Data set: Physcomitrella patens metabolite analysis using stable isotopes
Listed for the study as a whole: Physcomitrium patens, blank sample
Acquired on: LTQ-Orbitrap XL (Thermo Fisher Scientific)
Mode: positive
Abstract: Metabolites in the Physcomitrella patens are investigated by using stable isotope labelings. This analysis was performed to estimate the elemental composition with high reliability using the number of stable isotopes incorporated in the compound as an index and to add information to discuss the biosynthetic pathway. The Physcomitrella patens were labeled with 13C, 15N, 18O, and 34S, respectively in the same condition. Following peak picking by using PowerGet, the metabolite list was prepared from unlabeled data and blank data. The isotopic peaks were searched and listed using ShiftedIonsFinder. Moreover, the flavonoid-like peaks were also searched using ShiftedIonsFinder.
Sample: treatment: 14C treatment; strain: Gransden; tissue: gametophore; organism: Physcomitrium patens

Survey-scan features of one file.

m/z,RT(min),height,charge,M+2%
274.220,20.14,1.1e7,-,-
275.224,20.14,6.8e6,-,-
276.227,20.14,3.2e6,-,-
277.231,20.14,1.2e6,-,-
278.234,20.14,4.6e5,-,-
547.434,20.14,2.7e5,-,-
546.431,20.14,2.6e5,-,-
756.291,20.18,3.1e5,1,49
383.164,20.41,1.1e6,-,-
382.161,20.41,1.1e6,-,-
384.168,20.41,7.1e5,-,-
385.171,20.41,3.8e5,-,-
390.139,20.56,1.4e6,-,-
391.143,20.56,7.2e5,1,10
195.088,20.72,5.9e5,-,-
273.217,20.76,5.3e5,-,-
274.221,20.76,4.6e5,-,-
305.189,20.76,3.6e5,-,-
306.193,20.76,3.2e5,-,-
275.224,20.76,2.5e5,-,-
410.202,20.92,6.8e5,1,10
393.176,20.92,3.0e5,1,11
375.165,20.92,2.5e5,1,8
430.135,20.95,2.5e5,-,-
287.233,21.01,5.3e6,-,-
288.236,21.01,3.2e6,-,-
289.239,21.01,1.8e6,-,-
290.243,21.01,8.2e5,-,-
291.246,21.01,3.4e5,-,-
307.202,21.04,3.8e5,-,-
308.205,21.04,2.6e5,-,-
360.129,21.14,8.0e5,-,-
361.132,21.14,6.5e5,-,-
362.136,21.14,3.0e5,1,10
195.088,21.18,6.1e5,-,-
392.218,21.26,5.8e5,-,-
393.221,21.26,4.2e5,-,-
394.225,21.26,2.4e5,-,-
195.088,21.33,5.9e5,-,-
491.232,21.60,6.2e5,-,-
195.088,21.60,6.1e5,-,-
490.229,21.60,5.3e5,-,-
492.235,21.60,4.6e5,-,-
493.239,21.60,2.9e5,-,-
574.462,21.65,1.0e6,-,-
575.466,21.65,8.6e5,-,-
573.459,21.65,6.8e5,-,-
576.469,21.65,6.0e5,-,-
577.472,21.65,3.8e5,1,-
287.233,21.67,5.0e7,-,-
288.236,21.67,3.6e7,-,-
289.239,21.67,2.0e7,-,-
290.243,21.67,9.9e6,-,-
291.246,21.67,3.8e6,-,-
292.250,21.67,1.5e6,1,10
360.129,21.72,8.2e6,-,-
361.132,21.72,6.5e6,-,-
362.135,21.72,2.8e6,1,11
703.228,21.72,1.7e6,-,-
704.231,21.72,1.6e6,1,33
702.224,21.72,1.1e6,-,-
235.180,21.72,4.1e5,-,-
438.048,21.72,3.6e5,-,-
592.159,21.74,5.1e5,-,-
498.117,21.74,4.1e5,-,-
593.163,21.74,4.0e5,1,-
499.121,21.74,3.1e5,-,-
591.156,21.74,3.1e5,-,-
497.114,21.74,3.1e5,-,-
480.107,21.74,2.9e5,-,-
439.052,21.77,2.7e5,1,20
431.676,21.82,2.8e5,-,-
432.177,21.82,2.6e5,2,-
188.128,21.92,2.6e5,1,-
346.212,22.02,1.3e6,-,-
347.216,22.02,1.1e6,-,-
348.219,22.02,7.2e5,-,-
195.088,22.02,6.2e5,-,-
349.223,22.02,3.8e5,-,-
621.256,22.09,8.4e5,1,29
426.197,22.13,7.3e5,-,-
427.200,22.13,6.5e5,1,17
391.160,22.13,2.6e5,-,-
397.198,22.32,2.0e6,1,13
360.173,22.32,2.8e5,-,-
412.217,22.35,4.6e6,-,-
395.191,22.35,4.4e6,-,-
413.221,22.35,4.1e6,-,-
396.194,22.35,3.9e6,-,-
377.180,22.35,3.0e6,-,-
378.184,22.35,2.7e6,-,-
414.224,22.35,2.1e6,1,12
379.187,22.35,1.3e6,1,13
807.405,22.35,1.1e6,-,-
808.408,22.35,1.1e6,1,37
440.249,22.35,8.8e5,-,-
441.252,22.35,8.2e5,1,17
790.378,22.35,7.7e5,-,-
791.382,22.35,7.0e5,1,39
806.402,22.35,6.3e5,-,-
